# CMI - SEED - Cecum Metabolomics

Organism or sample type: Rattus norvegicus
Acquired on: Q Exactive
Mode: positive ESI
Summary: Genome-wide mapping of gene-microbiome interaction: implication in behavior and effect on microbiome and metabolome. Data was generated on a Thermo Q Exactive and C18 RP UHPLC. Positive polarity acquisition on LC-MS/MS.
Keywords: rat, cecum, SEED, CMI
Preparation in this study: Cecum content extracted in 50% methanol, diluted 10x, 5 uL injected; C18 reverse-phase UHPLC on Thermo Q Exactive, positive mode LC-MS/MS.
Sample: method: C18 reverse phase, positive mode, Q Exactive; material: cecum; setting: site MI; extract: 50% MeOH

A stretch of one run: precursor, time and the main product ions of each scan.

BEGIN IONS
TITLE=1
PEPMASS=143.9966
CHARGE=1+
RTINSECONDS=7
56.9652 2
78.9971 1
83.9297 2
84.9375 2
84.9597 100
97.0075 9
102.0130 3
102.9480 6
102.9701 16
116.9655 1
120.0234 35
120.9645 1
120.9804 2
121.0266 2
121.9662 6
122.0190 40
126.9544 2
END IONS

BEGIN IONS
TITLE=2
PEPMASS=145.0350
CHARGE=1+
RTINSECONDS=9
58.8920 1
62.9293 2
84.9597 28
97.0077 3
102.9701 3
103.9557 2
104.0086 3
116.0620 1
121.9661 13
122.0191 100
123.0217 1
126.9551 3
END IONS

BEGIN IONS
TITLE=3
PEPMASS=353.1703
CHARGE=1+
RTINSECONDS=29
68.0772 4
70.0654 6
84.0808 12
253.1163 6
291.0961 5
353.1717 100
END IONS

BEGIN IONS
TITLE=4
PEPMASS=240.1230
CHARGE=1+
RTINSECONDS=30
55.0547 17
58.0656 18
70.0656 7
82.0653 5
83.0492 6
84.0810 22
86.0968 4
94.0651 4
101.0595 51
102.0915 11
110.0595 6
112.0758 8
122.0599 28
139.0874 5
140.0341 25
140.0706 32
149.9639 6
178.0850 5
179.1538 9
181.0484 5
194.0809 5
204.0662 5
222.0758 7
222.1121 55
223.1096 6
240.1211 100
END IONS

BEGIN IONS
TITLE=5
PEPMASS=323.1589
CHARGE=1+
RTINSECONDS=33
70.0654 5
78.9778 7
84.0807 14
223.1086 10
277.3055 7
280.1549 12
323.1602 100
END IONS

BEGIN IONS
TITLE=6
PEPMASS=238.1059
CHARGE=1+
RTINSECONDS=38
58.0655 5
101.0595 6
109.0756 6
130.1427 4
138.0544 4
156.0618 5
176.0717 4
192.0654 8
192.1024 4
238.1052 100
END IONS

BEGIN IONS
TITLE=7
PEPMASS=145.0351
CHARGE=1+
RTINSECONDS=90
62.9293 2
78.9972 2
84.9597 21
97.0076 7
102.9702 2
104.0083 3
121.9657 14
122.0191 100
130.0237 1
END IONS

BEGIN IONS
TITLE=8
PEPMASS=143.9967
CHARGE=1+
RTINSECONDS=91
60.9868 1
78.9971 2
84.0268 1
84.9597 100
97.0074 13
98.9639 1
102.0128 3
102.9701 16
117.0701 2
120.0235 42
120.9801 3
121.0273 1
121.9662 8
122.0190 46
END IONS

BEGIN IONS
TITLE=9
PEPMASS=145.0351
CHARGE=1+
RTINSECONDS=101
62.9294 1
80.9927 1
84.9597 22
85.0187 1
97.0074 7
102.9699 3
104.0085 2
121.9660 16
122.0191 100
END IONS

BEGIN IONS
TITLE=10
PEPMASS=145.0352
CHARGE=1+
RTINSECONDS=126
60.9868 1
62.9294 4
84.9597 17
97.0073 7
102.9701 2
103.9555 1
104.0086 2
121.9660 14
122.0191 100
145.0354 1
END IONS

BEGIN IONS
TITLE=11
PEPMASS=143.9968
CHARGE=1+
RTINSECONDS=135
62.9295 2
71.9523 1
78.9974 6
84.9597 100
97.0075 19
102.9701 17
103.9559 2
120.0234 62
120.9812 3
121.9662 16
122.0191 62
END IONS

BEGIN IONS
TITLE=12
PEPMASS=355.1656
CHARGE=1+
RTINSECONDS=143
84.0808 8
101.0592 8
133.1138 6
158.8042 7
255.1131 15
348.0575 8
355.1651 100
END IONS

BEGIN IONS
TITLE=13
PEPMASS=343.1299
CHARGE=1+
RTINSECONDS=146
78.0470 2
85.0275 2
124.8878 2
158.1301 2
207.2330 2
207.7741 2
213.0669 10
325.1177 3
343.1292 100
END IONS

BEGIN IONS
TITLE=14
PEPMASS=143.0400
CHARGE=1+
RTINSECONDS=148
60.9580 3
60.9868 2
78.9972 3
84.9597 62
97.0076 21
102.0130 13
102.9703 13
118.9672 3
120.0234 100
120.9646 3
END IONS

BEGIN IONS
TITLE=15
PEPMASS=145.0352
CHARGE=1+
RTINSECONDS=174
60.9869 1
62.9294 6
78.9972 1
84.9597 14
97.0077 7
102.9700 1
103.9554 5
104.0087 4
117.0697 2
121.9660 32
122.0191 100
145.0352 2
END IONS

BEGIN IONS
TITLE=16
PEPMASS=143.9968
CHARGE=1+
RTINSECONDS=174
56.9655 2
60.9581 2
60.9868 4
62.9293 6
70.0121 1
71.9520 2
78.9972 3
84.9597 100
93.9725 2
97.0075 24
102.0130 8
102.9702 17
103.9560 2
120.0234 79
120.9806 2
121.9660 33
122.0191 89
125.9854 2
128.0069 1
128.0623 2
END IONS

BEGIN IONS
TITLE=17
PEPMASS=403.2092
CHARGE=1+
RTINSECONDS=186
84.0808 4
111.1224 5
385.2000 11
403.2086 100
END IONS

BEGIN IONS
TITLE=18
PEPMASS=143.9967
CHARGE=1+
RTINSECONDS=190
56.9651 2
60.9582 2
62.9293 8
78.9971 3
79.0181 7
84.9597 100
97.0075 24
102.0130 9
102.9701 14
103.9555 2
104.0083 2
117.0700 4
120.0235 68
120.9645 2
121.0267 2
121.9659 41
122.0190 87
END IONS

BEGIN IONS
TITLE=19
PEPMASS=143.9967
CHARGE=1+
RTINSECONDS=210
54.9766 1
56.9653 2
60.9581 2
60.9869 2
62.9294 4
70.0126 2
75.0105 2
78.9972 4
79.0180 10
84.9597 100
88.0231 7
91.9227 2
97.0075 26
102.0128 3
102.9703 12
103.9555 4
104.0086 2
120.0234 76
120.9650 3
120.9811 3
121.9660 52
122.0191 98
126.9917 2
139.1521 2
END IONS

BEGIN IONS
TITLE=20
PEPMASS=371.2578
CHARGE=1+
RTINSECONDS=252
62.9480 5
81.0699 8
95.0856 11
107.0858 8
119.0853 7
133.1011 12
135.1163 8
145.1016 9
157.1012 16
159.1171 21
163.1126 7
173.1330 8
175.1123 6
183.1162 6
211.1485 9
239.1776 8
255.2144 7
270.1964 8
311.1994 8
324.7092 7
335.2362 12
353.2471 100
354.2495 8
371.2615 83
END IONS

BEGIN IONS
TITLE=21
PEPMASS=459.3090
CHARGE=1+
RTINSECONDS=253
50.1502 5
61.1157 5
67.1236 6
69.1135 5
85.7794 6
179.7579 7
201.1264 9
211.7424 6
441.3010 13
459.3107 100
END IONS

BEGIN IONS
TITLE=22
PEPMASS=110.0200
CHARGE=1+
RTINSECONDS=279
55.0549 1
55.9349 1
67.0546 10
69.0452 2
70.9344 1
72.9375 2
77.9989 11
81.0700 2
83.0607 1
87.0040 100
88.0040 1
93.0448 2
96.0094 9
END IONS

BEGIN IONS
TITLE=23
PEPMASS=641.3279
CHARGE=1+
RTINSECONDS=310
93.8614 6
143.0095 6
212.0654 41
224.0656 100
315.1671 35
337.1478 65
338.1497 7
405.1375 6
504.9353 7
506.1988 6
END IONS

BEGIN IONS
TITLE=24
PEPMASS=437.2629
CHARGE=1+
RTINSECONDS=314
95.0850 4
119.0853 4
159.1163 6
161.0965 4
161.1319 4
173.1321 7
175.1481 5
185.1326 14
187.1486 13
191.1430 4
199.1489 6
201.1646 4
203.1426 4
233.1547 6
280.8250 4
391.2962 5
394.9616 4
437.2614 100
END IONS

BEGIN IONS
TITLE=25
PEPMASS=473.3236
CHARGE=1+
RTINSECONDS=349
50.1182 3
54.5393 3
58.5773 3
61.4074 3
62.7701 3
64.7626 3
80.9479 25
85.3442 3
117.3375 5
123.1152 4
123.5438 3
172.3636 4
195.7505 4
274.6338 4
473.3228 100
END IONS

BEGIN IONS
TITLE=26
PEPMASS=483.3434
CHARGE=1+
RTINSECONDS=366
70.8994 1
107.9413 1
124.9124 2
184.9682 1
443.1991 2
483.3436 100
END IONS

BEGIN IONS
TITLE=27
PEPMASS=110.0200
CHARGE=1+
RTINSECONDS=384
67.0546 5
69.0449 4
70.0655 1
72.9372 3
77.9988 12
81.0699 2
86.0064 1
87.0040 100
88.0044 3
90.9476 2
96.0092 8
97.0095 1
END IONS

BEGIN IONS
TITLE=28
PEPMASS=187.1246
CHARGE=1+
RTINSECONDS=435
68.9935 3
83.0853 3
88.0217 24
107.0727 3
110.0653 3
122.9644 7
187.1228 100
END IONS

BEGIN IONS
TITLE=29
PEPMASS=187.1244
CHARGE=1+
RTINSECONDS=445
83.0854 4
88.0216 31
122.9641 6
187.1228 100
END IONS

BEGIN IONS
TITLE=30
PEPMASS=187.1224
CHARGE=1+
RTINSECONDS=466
83.0856 6
88.0213 25
122.9643 15
147.1115 3
187.1226 100
END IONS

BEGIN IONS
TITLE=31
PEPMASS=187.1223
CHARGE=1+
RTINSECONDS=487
72.9004 2
83.0855 2
88.0214 14
122.9641 15
154.9532 2
187.1226 100
END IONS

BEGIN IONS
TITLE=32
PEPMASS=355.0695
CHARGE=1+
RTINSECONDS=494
61.0107 18
62.9900 5
63.0412 4
73.0470 47
75.0262 19
77.0056 8
79.0211 18
88.8636 4
91.0573 100
93.0365 20
95.0157 32
117.0729 20
131.0883 10
147.0832 5
245.2334 5
268.9781 6
285.0089 47
303.0214 7
313.2913 8
316.0238 5
329.1086 5
331.3027 9
355.0714 37
END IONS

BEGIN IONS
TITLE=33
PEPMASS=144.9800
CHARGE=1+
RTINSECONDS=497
62.9294 19
80.9396 1
103.9554 14
120.9648 1
121.9660 100
144.9819 4
END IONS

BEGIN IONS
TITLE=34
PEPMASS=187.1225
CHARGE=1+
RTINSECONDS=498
74.0954 1
83.0850 2
88.0215 20
102.1335 2
122.9646 14
123.0636 2
187.1226 100
END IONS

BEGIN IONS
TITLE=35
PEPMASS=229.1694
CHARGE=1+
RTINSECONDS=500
228.1745 12
228.2320 13
229.1692 100
229.2355 4
END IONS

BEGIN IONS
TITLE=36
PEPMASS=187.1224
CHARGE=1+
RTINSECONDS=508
58.9580 1
88.0216 11
122.9640 9
145.9805 2
187.1225 100
END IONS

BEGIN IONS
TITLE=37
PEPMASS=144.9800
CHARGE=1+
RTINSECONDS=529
62.9294 20
103.9554 14
120.9647 1
121.9659 100
122.9696 1
131.9614 1
144.9818 5
END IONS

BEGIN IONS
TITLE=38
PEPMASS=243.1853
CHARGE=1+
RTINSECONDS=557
131.1461 7
243.1844 100
END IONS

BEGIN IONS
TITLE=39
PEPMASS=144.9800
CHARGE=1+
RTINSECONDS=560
62.9294 19
103.9554 14
120.9648 1
121.9660 100
144.9820 4
END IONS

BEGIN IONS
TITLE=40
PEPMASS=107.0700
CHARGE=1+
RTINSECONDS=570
58.0587 6
63.0228 6
68.9623 7
70.0776 6
74.9219 6
80.0496 6
107.0726 100
END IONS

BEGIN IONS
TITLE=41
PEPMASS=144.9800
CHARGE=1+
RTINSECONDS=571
62.9294 17
103.9555 15
120.9646 2
121.9660 100
144.9819 5
END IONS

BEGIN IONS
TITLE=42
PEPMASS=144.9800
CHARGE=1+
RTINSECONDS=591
62.9293 24
103.9554 16
120.9648 2
121.9659 100
144.9821 3
END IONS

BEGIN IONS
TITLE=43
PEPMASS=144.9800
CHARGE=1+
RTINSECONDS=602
62.9293 20
103.9555 11
120.9648 2
121.9660 100
144.9823 5
END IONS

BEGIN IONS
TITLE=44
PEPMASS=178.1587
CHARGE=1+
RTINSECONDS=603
58.9435 3
98.9712 3
103.8637 3
107.0564 3
126.0661 4
138.9387 3
178.1589 100
END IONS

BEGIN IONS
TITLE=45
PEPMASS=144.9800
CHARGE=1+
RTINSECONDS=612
62.9294 18
103.9554 14
121.9660 100
144.9819 4
END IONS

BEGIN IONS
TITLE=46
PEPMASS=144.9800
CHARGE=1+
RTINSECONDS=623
62.9294 20
103.9553 16
121.9660 100
144.9825 2
END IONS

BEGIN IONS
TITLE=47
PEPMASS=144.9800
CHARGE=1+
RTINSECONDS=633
62.9294 16
103.9555 12
120.9654 1
121.9660 100
144.9817 5
END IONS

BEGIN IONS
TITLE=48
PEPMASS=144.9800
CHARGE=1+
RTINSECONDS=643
62.9294 18
103.9555 12
121.9660 100
144.9819 4
END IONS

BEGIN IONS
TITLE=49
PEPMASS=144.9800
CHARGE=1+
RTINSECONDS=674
62.9294 18
103.9555 12
120.9651 2
121.9660 100
144.9821 5
END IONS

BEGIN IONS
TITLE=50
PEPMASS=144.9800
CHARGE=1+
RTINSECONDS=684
57.0281 1
62.9294 24
103.9557 11
121.9433 2
121.9660 100
144.9824 3
END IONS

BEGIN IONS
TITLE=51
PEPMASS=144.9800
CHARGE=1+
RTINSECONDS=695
62.9295 15
103.9554 12
120.9648 2
121.9660 100
144.9819 2
END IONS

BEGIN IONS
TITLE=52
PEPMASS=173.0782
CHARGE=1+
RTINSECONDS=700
156.9074 3
173.0783 100
END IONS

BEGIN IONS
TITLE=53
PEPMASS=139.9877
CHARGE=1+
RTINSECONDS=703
56.0499 13
57.9352 17
97.0759 1
98.0600 3
98.0712 1
98.9612 10
99.0552 4
111.0914 4
116.9717 100
139.9878 5
END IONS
